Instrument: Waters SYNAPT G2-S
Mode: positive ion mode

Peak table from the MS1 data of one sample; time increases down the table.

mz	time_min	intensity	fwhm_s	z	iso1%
385.569	10.47	2.4e2	17	-	-
295.231	10.47	2.0e2	8	-	-
199.183	10.47	1.9e2	18	-	-
259.259	10.51	3.0e2	37	-	-
83.000	10.51	2.6e2	19	-	-
509.352	10.52	3.0e2	7	-	-
187.146	10.52	2.8e2	31	-	-
319.228	10.52	2.8e2	9	-	-
1026.334	10.52	2.7e2	23	-	-
293.217	10.52	2.2e2	12	-	-
139.125	10.55	2.0e2	31	-	-
365.111	10.56	2.0e2	4	-	-
150.114	10.57	3.3e2	50	-	-
437.293	10.58	1.7e2	6	-	-
353.211	10.62	3.0e2	7	-	-
254.252	10.62	2.9e2	7	-	-
341.099	10.63	3.3e2	5	-	-
770.132	10.63	3.2e2	29	-	-
1020.376	10.63	2.2e2	5	-	-
327.239	10.64	3.6e2	12	-	-
1004.365	10.64	3.3e2	3	-	-
410.032	10.64	2.9e2	11	-	-
124.089	10.65	2.1e2	21	-	-
422.295	10.67	1.6e2	13	-	-
280.103	10.68	3.7e2	15	-	-
340.232	10.68	1.7e2	8	-	-
790.113	10.71	3.4e2	31	-	-
603.543	10.71	2.8e2	26	-	-
177.131	10.71	2.7e2	20	-	-
1074.319	10.71	1.7e2	9	-	-
510.695	10.73	3.7e2	7	-	-
523.364	10.73	2.6e2	18	-	-
874.502	10.73	2.0e2	8	-	-
219.060	10.73	1.9e2	8	-	-
327.241	10.76	3.4e2	14	-	-
133.067	10.80	3.4e2	13	-	-
333.207	10.85	2.7e2	13	-	-
293.211	10.85	2.0e2	15	-	-
859.537	10.88	3.6e2	18	-	-
325.217	10.88	2.5e2	37	-	-
576.508	10.90	3.7e2	15	-	-
421.293	10.90	3.4e2	25	-	-
496.348	10.92	2.9e2	12	-	-
978.353	10.92	2.7e2	16	-	-
339.231	10.95	3.5e2	53	-	-
183.114	10.95	2.0e2	19	-	-
933.557	10.95	1.8e2	16	-	-
620.788	10.98	3.3e2	53	-	-
365.111	10.98	3.0e2	14	-	-
345.251	10.98	3.0e2	39	-	-
301.080	10.98	2.2e2	29	-	-
228.274	11.01	3.0e2	16	-	-
350.260	11.06	2.6e2	17	-	-
277.220	11.06	1.9e2	17	-	-
1028.349	11.09	3.6e2	16	-	-
1035.401	11.09	3.1e2	41	-	-
790.123	11.12	3.2e2	20	-	-
170.131	11.12	2.6e2	26	-	-
411.289	11.12	2.2e2	9	-	-
83.000	11.12	2.1e2	22	-	-
410.286	11.16	2.9e2	15	-	-
124.026	11.16	2.8e2	15	-	-
397.295	11.16	2.7e2	24	-	-
281.254	11.16	2.4e2	17	-	-
103.077	11.19	2.8e2	26	-	-
259.256	11.19	2.6e2	37	-	-
230.254	11.19	2.0e2	18	-	-
579.328	11.19	1.2e2	11	-	-
1008.379	11.24	3.0e2	18	-	-
263.242	11.24	2.6e2	18	-	-
707.504	11.24	2.4e2	72	-	-
604.550	11.24	2.1e2	19	-	-
183.115	11.28	2.5e2	17	-	-
295.231	11.28	2.1e2	31	-	-
321.244	11.31	3.2e2	49	-	-
319.228	11.31	2.8e2	19	-	-
124.967	11.31	2.1e2	41	-	-
343.234	11.34	3.7e2	77	-	-
813.554	11.34	2.4e2	24	-	-
359.247	11.34	2.0e2	37	-	-
369.248	11.37	3.5e2	43	-	-
653.566	11.37	2.6e2	15	-	-
199.185	11.37	1.8e2	16	-	-
285.295	11.41	2.6e2	26	-	-
410.297	11.41	2.3e2	24	-	-
385.239	11.41	2.3e2	13	-	-
884.544	11.41	2.3e2	22	-	-
496.348	11.46	3.7e2	15	-	-
228.271	11.46	3.4e2	15	-	-
471.327	11.46	3.3e2	37	-	-
934.554	11.46	2.7e2	17	-	-
365.111	11.46	2.0e2	35	-	-
443.310	11.49	3.1e2	26	-	-
880.515	11.49	3.1e2	28	-	-
399.183	11.49	2.9e2	33	-	-
931.534	11.49	1.9e2	18	-	-
124.089	11.52	2.1e2	47	-	-
489.325	11.52	1.8e2	17	-	-
252.200	11.52	1.5e2	18	-	-
261.131	11.55	3.7e2	23	-	-
371.168	11.55	3.5e2	35	-	-
159.061	11.55	3.2e2	22	-	-
170.131	11.55	3.0e2	59	-	-
615.536	11.55	3.0e2	36	-	-
124.027	11.55	2.7e2	23	-	-
461.333	11.55	2.7e2	19	-	-
385.245	11.55	2.6e2	11	-	-
451.313	11.55	2.5e2	13	-	-
435.258	11.55	2.0e2	17	-	-
415.326	11.55	1.9e2	16	-	-
280.266	11.55	1.6e2	26	-	-
935.570	11.55	1.4e2	22	-	-
253.257	11.59	2.8e2	30	-	-
183.197	11.59	2.7e2	37	-	-
105.036	11.59	2.3e2	44	-	-
321.245	11.59	1.9e2	26	-	-
413.274	11.59	1.8e2	19	-	-
293.214	11.59	1.6e2	26	-	-
149.026	11.62	2.6e2	26	-	-
461.326	11.62	2.5e2	29	-	-
421.335	11.62	2.2e2	23	-	-
620.793	11.62	2.0e2	20	-	-
319.228	11.62	2.0e2	19	-	-
421.293	11.62	1.9e2	18	-	-
882.315	11.67	3.2e2	23	-	-
504.182	11.67	3.0e2	23	-	-
515.354	11.67	2.5e2	13	-	-
345.246	11.67	2.1e2	20	-	-
925.537	11.67	2.1e2	18	-	-
471.333	11.67	2.0e2	13	-	-
399.329	11.67	1.4e2	20	-	-
403.325	11.71	3.1e2	41	-	-
59.062	11.71	2.9e2	19	-	-
1043.360	11.71	2.9e2	24	-	-
813.562	11.71	2.4e2	8	-	-
401.270	11.74	3.3e2	40	-	-
380.343	11.74	2.9e2	17	-	-
408.372	11.74	2.9e2	11	-	-
357.245	11.74	2.7e2	22	-	-
385.316	11.74	2.5e2	15	-	-
559.375	11.74	2.2e2	8	-	-
247.246	11.77	1.5e2	28	-	-
583.316	11.80	3.7e2	19	-	-
530.170	11.80	2.8e2	15	-	-
345.254	11.80	2.6e2	13	-	-
342.277	11.80	2.0e2	13	-	-
497.347	11.84	3.3e2	13	-	-
452.401	11.84	3.3e2	20	-	-
521.343	11.84	1.7e2	24	-	-
559.386	11.84	1.5e2	20	-	-
399.281	11.89	3.5e2	22	-	-
200.204	11.89	3.3e2	39	-	-
575.287	11.89	3.3e2	30	-	-
929.757	11.89	1.8e2	13	-	-
885.555	11.92	3.2e2	47	-	-
133.088	11.92	3.1e2	29	-	-
395.256	11.92	2.8e2	17	-	-
551.509	11.96	3.2e2	16	-	-
457.301	11.96	2.0e2	13	-	-
129.104	11.96	1.7e2	15	-	-
980.606	11.99	3.3e2	30	1	80
599.519	11.99	3.3e2	19	-	-
810.543	11.99	3.3e2	21	-	-
599.295	11.99	2.9e2	11	-	-
857.529	11.99	2.9e2	39	-	-
265.259	11.99	2.8e2	38	-	-
895.545	11.99	2.2e2	17	-	-
955.540	11.99	1.7e2	11	-	-
688.531	12.02	3.6e2	25	-	-
619.326	12.02	2.8e2	21	-	-
124.967	12.02	2.3e2	23	-	-
465.396	12.02	1.6e2	14	-	-
645.334	12.08	3.7e2	21	-	-
473.330	12.08	3.4e2	38	-	-
401.311	12.08	3.3e2	15	-	-
523.366	12.08	3.2e2	17	-	-
327.235	12.08	3.1e2	58	-	-
532.390	12.08	3.0e2	27	-	-
515.680	12.08	3.0e2	13	-	-
899.519	12.08	2.2e2	15	-	-
373.317	12.08	1.8e2	24	-	-
761.479	12.11	2.4e2	28	-	-
383.284	12.14	3.6e2	31	-	-
586.531	12.14	2.6e2	30	-	-
496.423	12.14	2.4e2	34	-	-
441.303	12.14	2.0e2	23	-	-
457.326	12.18	3.6e2	36	-	-
628.501	12.18	3.3e2	19	-	-
587.518	12.18	3.2e2	13	-	-
366.145	12.18	3.1e2	19	-	-
540.450	12.18	3.0e2	25	-	-
549.552	12.18	2.6e2	21	-	-
622.339	12.18	2.5e2	32	-	-
425.329	12.18	2.5e2	13	-	-
716.445	12.21	3.3e2	25	-	-
267.272	12.21	2.9e2	17	-	-
457.297	12.21	2.9e2	13	-	-
345.249	12.21	2.8e2	38	-	-
1031.368	12.21	2.0e2	11	-	-
557.450	12.24	2.4e2	25	-	-
